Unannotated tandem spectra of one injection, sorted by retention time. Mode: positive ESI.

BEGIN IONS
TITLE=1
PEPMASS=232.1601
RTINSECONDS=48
86.0972 612
130.9821 418
170.0683 493
173.0799 999
174.0845 418
185.1722 556
186.1695 600
208.0195 250
209.9462 450
END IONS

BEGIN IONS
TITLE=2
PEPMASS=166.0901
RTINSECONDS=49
91.0593 33
103.0579 183
104.0579 33
120.0808 999
121.0260 41
121.0843 73
124.0903 36
125.0587 33
131.0483 106
149.0564 69
166.0870 658
END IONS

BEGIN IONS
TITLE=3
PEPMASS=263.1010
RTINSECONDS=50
100.0765 65
122.0719 150
130.0475 59
149.0842 78
200.1066 56
217.2010 42
222.0637 91
232.0741 47
244.9046 47
263.0992 999
END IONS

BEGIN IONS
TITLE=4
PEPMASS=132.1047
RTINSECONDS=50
86.0984 934
100.0763 97
113.9625 54
115.0869 77
132.1039 999
END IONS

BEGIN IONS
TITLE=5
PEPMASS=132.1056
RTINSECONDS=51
86.0983 742
97.9950 45
108.0693 49
113.9619 49
117.0502 69
132.1045 999
END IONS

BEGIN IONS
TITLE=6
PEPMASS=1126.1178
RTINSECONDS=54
188.0711 360
189.0769 51
203.0553 38
205.0977 999
206.1007 100
922.0043 312
923.0187 108
END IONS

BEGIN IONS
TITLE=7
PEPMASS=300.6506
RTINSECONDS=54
116.0782 288
130.0852 211
185.0884 999
186.0823 99
204.0338 266
206.0304 160
221.0557 378
222.0567 227
246.1307 285
263.1173 259
263.1430 144
263.1714 247
264.2276 70
267.1665 218
END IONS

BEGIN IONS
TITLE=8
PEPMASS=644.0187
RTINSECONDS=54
205.1019 64
229.9852 48
235.9892 110
243.0469 102
267.0552 98
295.2772 21
314.1288 102
359.0297 15
400.8569 83
436.0579 20
474.8258 64
518.9796 39
566.9176 73
606.0737 57
614.2862 78
644.0162 999
END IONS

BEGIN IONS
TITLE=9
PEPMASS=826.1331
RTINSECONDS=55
159.1003 35
188.0728 187
205.0975 292
206.1025 83
270.9763 32
271.9281 31
291.9427 34
331.9566 33
332.9412 37
393.9661 70
415.9799 31
455.9821 42
477.9947 60
540.0054 101
622.0291 999
623.0329 161
END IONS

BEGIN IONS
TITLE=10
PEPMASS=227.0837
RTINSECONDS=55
97.1049 857
182.0622 706
182.1229 585
210.1355 777
211.0474 182
223.0406 999
END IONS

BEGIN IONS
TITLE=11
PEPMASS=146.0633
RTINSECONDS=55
118.0652 278
127.0386 116
128.0567 126
146.0602 999
END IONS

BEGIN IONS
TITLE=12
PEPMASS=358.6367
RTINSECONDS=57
131.0734 415
139.0865 235
174.1178 224
176.0773 347
176.0976 204
179.1203 180
185.0747 320
187.0797 340
188.0649 299
189.0898 272
203.1062 224
204.0930 160
207.0322 146
221.1207 173
227.0720 150
229.0372 282
231.0970 238
239.1196 190
246.1143 506
247.1183 279
260.1371 235
263.1459 999
264.1469 217
274.1361 160
277.0356 241
335.1192 197
336.0726 302
336.1203 336
END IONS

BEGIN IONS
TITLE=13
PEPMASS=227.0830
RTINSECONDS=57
186.8967 561
211.1026 999
END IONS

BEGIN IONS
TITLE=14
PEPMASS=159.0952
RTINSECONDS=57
101.0039 159
118.0686 105
130.0620 48
132.0825 105
141.9592 83
142.0672 132
159.0927 999
END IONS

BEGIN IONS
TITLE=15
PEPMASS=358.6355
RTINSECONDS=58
91.0576 332
99.0408 307
132.0737 314
143.0669 96
173.0338 257
174.0629 235
177.0914 364
180.0322 218
181.1076 310
198.1264 93
203.1205 371
204.0912 296
215.0514 168
221.1213 389
221.1388 257
229.1344 325
260.1507 243
263.1454 999
264.1428 271
276.9892 61
331.1393 200
333.1108 200
334.1026 264
341.0207 168
342.0719 235
END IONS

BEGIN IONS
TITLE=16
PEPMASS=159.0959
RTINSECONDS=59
114.0918 286
131.9767 235
132.0856 999
141.9633 770
153.8100 61
END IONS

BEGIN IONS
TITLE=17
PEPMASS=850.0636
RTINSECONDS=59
188.0692 88
205.1011 132
227.0886 111
234.9262 81
241.0702 66
244.9333 109
284.8823 133
327.8944 77
369.9365 80
384.9684 115
388.0666 72
475.9992 95
543.9527 73
563.9993 80
567.0679 99
569.7242 84
607.0651 68
610.2032 70
617.0607 69
627.9598 68
638.0626 90
675.9799 135
677.0109 102
702.4138 77
730.0183 106
807.9915 999
808.8629 64
809.0367 306
END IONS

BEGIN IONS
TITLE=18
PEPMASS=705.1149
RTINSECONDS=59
84.0798 999
169.9723 45
188.0715 178
189.9948 92
261.0061 52
311.7452 43
315.9464 173
316.7996 114
349.0066 36
382.0790 178
385.7473 154
420.7736 215
436.9826 128
449.8976 116
453.9850 151
460.7420 107
557.0249 123
576.9962 128
583.0140 125
615.3578 144
644.0229 78
688.3759 99
702.9814 62
END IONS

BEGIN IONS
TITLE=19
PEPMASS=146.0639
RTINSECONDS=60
91.0554 339
102.0929 608
106.0251 378
115.0378 307
118.0674 897
128.9548 346
129.0174 423
129.0532 846
130.0497 865
130.0892 999
END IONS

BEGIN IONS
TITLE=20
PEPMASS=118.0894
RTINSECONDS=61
91.0550 135
118.0889 999
END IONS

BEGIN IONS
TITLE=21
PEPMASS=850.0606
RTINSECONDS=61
175.9837 59
205.1000 275
206.1065 88
227.0778 317
228.9209 178
229.9282 83
258.9613 62
262.8892 79
264.1544 82
402.8054 61
409.1868 120
411.9635 92
441.9922 135
508.0540 73
513.0865 95
545.0979 131
563.9796 72
583.9620 87
586.9181 68
617.0741 69
635.2625 73
644.0363 82
655.9853 93
676.0040 218
808.0056 999
809.0010 143
848.3097 82
850.0546 395
END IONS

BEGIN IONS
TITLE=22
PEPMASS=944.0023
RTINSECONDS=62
95.0691 77
206.1023 91
227.0760 98
264.1451 55
277.6952 45
300.0061 189
306.8524 122
310.9983 113
336.3113 88
382.7888 94
385.9646 83
438.1225 103
444.9819 117
448.7727 71
512.9105 45
522.9008 89
557.0345 88
562.7379 48
603.9552 73
628.1145 64
701.1928 49
702.9266 88
709.1102 103
717.2136 64
808.0004 101
886.0988 94
929.8139 107
944.0016 999
END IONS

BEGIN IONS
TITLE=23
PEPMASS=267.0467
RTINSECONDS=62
97.9753 53
104.0542 270
114.9394 280
122.0442 130
123.0748 221
123.9845 260
142.9851 193
149.9791 291
149.9979 217
159.1148 49
181.0802 280
205.2012 309
206.9264 305
244.0190 999
244.9943 84
249.1680 200
262.0382 512
END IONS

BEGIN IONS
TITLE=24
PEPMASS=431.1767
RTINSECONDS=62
188.0665 194
205.0928 999
221.0364 238
227.0804 844
249.3123 95
264.9387 250
316.0842 44
332.9606 210
396.9737 313
429.2547 278
END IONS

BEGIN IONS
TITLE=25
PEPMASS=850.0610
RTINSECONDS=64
205.0992 203
230.1566 116
270.9119 80
276.9707 76
284.8646 62
299.9274 80
311.9919 82
337.9407 90
359.9436 68
409.1810 62
431.1726 84
445.0041 59
448.9427 84
452.9521 68
563.9807 76
581.0800 80
585.0023 61
589.0615 77
604.0466 59
646.0392 71
675.9922 51
685.3004 69
719.9482 79
745.0571 60
755.1672 71
807.9965 999
809.0105 109
809.9831 60
END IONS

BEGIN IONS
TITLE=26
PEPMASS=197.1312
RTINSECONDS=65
134.1008 360
169.1347 149
179.0644 201
197.1301 999
END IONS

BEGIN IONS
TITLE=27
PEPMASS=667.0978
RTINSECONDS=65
225.9337 143
266.9285 100
291.9315 49
332.7768 187
363.9973 117
368.0528 150
381.0216 162
383.9207 105
411.9862 70
420.7973 150
438.9071 110
447.1339 51
456.1411 101
460.9611 145
463.0006 103
465.0761 120
475.9690 141
476.9960 101
479.7492 65
540.0195 124
547.0775 115
555.1603 42
557.0245 86
558.0273 255
567.0781 122
622.0292 999
623.0427 79
628.0111 115
END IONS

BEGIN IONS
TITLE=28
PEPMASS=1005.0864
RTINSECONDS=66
84.0843 999
87.1007 193
188.0696 113
188.1164 45
227.0840 117
228.0759 87
241.0166 104
404.1606 183
545.1240 134
582.2795 178
596.8846 90
597.2313 87
622.0269 120
665.0263 84
677.9578 113
701.7202 73
703.0099 127
711.8781 75
738.0286 77
766.6467 37
787.0379 33
852.1212 90
868.0043 113
944.0330 59
END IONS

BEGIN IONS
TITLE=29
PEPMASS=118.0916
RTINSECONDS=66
101.0660 999
END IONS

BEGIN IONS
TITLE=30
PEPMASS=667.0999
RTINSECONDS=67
219.1106 96
249.8779 90
283.0447 88
288.9352 115
331.9560 140
331.9743 127
333.9524 118
350.9688 88
353.9570 96
362.9805 107
373.9667 113
382.9474 122
391.9880 93
414.0258 88
416.9099 130
446.0747 83
455.9832 103
456.9906 73
461.1181 93
464.2062 74
475.9938 81
477.9808 88
540.0085 93
558.0635 96
574.0041 90
622.0356 999
623.0377 105
623.4623 93
END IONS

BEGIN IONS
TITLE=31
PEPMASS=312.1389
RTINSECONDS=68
91.0582 514
95.9750 401
98.0619 409
112.0734 325
114.0407 261
134.1023 297
142.9407 197
142.9983 429
158.0879 289
160.0424 999
176.0774 269
176.0930 514
180.0893 377
182.0959 301
204.1059 345
205.0967 706
217.0575 52
235.1009 253
242.1010 345
244.0267 237
246.1196 237
263.1514 646
274.7033 76
END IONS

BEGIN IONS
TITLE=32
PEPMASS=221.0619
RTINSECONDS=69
92.0500 229
185.0926 335
186.0903 999
193.1107 137
205.0304 178
END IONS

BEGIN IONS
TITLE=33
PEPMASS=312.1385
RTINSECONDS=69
86.0577 289
99.0466 249
114.0402 615
160.0430 878
161.0473 479
175.0321 40
176.0940 366
177.0967 743
178.0238 274
180.0856 999
186.0833 370
217.0569 249
219.1347 230
221.1182 113
229.1566 366
245.1404 282
246.1315 300
263.1467 490
264.1343 157
264.1768 59
271.0832 333
292.0818 388
292.2819 88
296.9985 234
303.1437 212
310.1594 234
END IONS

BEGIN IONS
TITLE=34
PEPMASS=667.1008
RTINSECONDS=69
210.0545 150
246.9265 110
267.9424 113
286.9482 107
290.9354 110
291.9475 70
331.9479 119
351.9577 256
393.9271 114
393.9706 124
415.0509 42
460.9630 74
467.6931 99
477.0031 185
514.0732 94
517.0322 48
534.0788 88
539.9727 130
540.0190 459
541.0092 105
558.0200 56
612.8995 82
621.6736 52
622.0303 999
622.2247 65
622.4803 37
623.0438 333
624.0427 70
END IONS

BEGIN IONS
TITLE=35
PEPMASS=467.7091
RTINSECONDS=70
115.0432 249
117.0513 148
160.0414 249
164.9280 286
171.0535 61
176.0915 585
188.0720 468
203.1154 246
205.0960 246
227.0851 158
263.1369 269
264.1507 212
303.1173 229
320.1303 229
330.1251 188
331.2121 188
337.1937 172
338.9937 246
379.6703 353
399.1441 64
421.1923 249
425.1753 249
438.2235 276
439.2018 101
458.6931 999
459.2167 363
459.6965 57
466.0816 178
END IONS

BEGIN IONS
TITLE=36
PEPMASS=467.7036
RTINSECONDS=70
176.1007 433
186.0874 252
205.0977 125
206.1034 153
217.0885 191
227.0811 136
244.0297 122
246.1254 153
263.1388 108
330.1277 175
338.1393 297
340.8471 216
379.1736 180
396.1976 183
407.1855 200
438.2065 197
458.6912 999
458.7493 47
459.1939 341
459.7020 255
462.5261 305
END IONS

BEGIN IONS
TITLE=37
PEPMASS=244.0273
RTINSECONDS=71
129.9977 281
149.1405 375
177.9863 319
180.0093 281
184.0577 324
188.0703 999
227.1745 394
END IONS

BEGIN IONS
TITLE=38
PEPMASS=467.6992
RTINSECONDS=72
132.1090 189
146.0531 47
160.0391 252
169.0857 150
176.0914 713
188.0474 241
188.0718 122
246.1323 205
247.1301 150
260.9400 144
262.8931 241
263.1437 682
265.1573 200
266.8822 228
267.1557 189
320.1293 203
375.2271 100
379.1672 122
379.6742 111
396.9692 183
407.2030 133
408.1846 103
421.0696 94
438.2101 222
449.2014 125
458.6886 999
459.2019 608
460.1815 155
END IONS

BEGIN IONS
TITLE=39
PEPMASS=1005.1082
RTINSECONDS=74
84.0809 999
85.0854 380
86.0892 162
171.0861 166
205.1008 307
306.8541 190
370.9547 210
376.9252 171
382.8458 87
389.0864 188
398.7878 61
409.1820 186
564.2682 99
589.0430 141
608.0426 82
647.6093 125
685.2851 175
741.9575 112
922.0153 221
974.6284 54
981.5551 231
989.0901 89
END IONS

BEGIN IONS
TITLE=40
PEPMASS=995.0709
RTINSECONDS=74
205.0914 78
299.0037 121
379.9619 79
420.8925 150
433.9421 89
450.8812 101
454.2000 33
454.3346 47
530.9963 82
565.9705 245
594.8669 36
622.0386 75
655.9851 68
698.9674 79
701.7698 74
751.1127 53
787.8569 65
789.9902 107
808.0074 56
864.1882 74
873.5320 81
922.0092 999
922.1365 121
923.0154 367
923.1897 35
END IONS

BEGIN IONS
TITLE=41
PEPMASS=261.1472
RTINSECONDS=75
127.0723 281
132.1055 734
164.9230 166
180.1184 175
195.9260 244
198.1142 400
202.0484 154
245.1139 147
261.1458 999
END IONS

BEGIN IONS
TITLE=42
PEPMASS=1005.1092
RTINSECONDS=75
84.0839 999
198.0847 129
400.9422 121
545.9673 159
598.0146 103
631.8685 114
713.9977 54
740.9434 93
789.9606 97
828.0833 77
887.1440 39
922.0329 110
944.1647 149
END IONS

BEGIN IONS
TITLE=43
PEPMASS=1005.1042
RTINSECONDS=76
84.0820 999
85.0859 183
372.9703 90
431.8626 86
438.2107 128
438.7826 104
526.7798 84
540.7403 95
550.8129 113
610.6719 117
622.0417 155
644.0104 93
644.8397 75
660.0012 64
682.9927 99
759.7944 101
790.0040 80
921.9975 77
965.6733 86
END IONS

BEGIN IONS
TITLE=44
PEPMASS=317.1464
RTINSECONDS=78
140.0806 287
160.0445 999
162.0401 171
176.0933 726
178.0940 145
186.0864 193
201.0048 249
202.0464 152
220.0394 152
220.1295 215
253.0858 68
269.2312 157
272.1062 169
276.9487 87
289.1225 46
291.1000 176
315.1755 191
END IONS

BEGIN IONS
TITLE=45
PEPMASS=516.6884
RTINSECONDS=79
97.0259 165
143.0948 45
158.0936 165
160.0420 165
176.0940 133
186.0883 323
203.1095 143
263.1501 125
330.1635 120
335.1071 228
340.8284 133
347.1036 150
438.2185 290
438.4208 50
458.6912 999
459.2140 183
459.6848 223
468.1823 45
END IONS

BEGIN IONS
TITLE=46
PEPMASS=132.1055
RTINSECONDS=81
86.0972 562
87.1016 94
113.9639 84
132.1043 999
END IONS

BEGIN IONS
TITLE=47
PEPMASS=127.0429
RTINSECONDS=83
82.0655 87
127.0415 999
END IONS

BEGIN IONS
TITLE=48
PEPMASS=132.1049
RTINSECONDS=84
86.0626 82
86.0973 961
113.9653 87
132.1041 999
END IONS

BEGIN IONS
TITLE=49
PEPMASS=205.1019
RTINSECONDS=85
95.0894 236
118.0678 490
121.0977 279
126.9723 225
146.0607 270
147.0437 79
159.1019 430
181.0626 208
188.0694 999
189.0699 281
190.7964 87
END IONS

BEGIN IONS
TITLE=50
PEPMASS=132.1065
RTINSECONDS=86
86.0962 604
132.1032 999
END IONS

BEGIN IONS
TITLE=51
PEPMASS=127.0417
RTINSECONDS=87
99.0039 90
127.0383 999
END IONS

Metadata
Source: Homo sapiens
Instrument: maXis
Study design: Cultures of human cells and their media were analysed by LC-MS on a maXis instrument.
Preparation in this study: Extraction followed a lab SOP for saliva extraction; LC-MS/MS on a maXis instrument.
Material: cell culture
Method: maXis
Project: Human cell cultures
Accession: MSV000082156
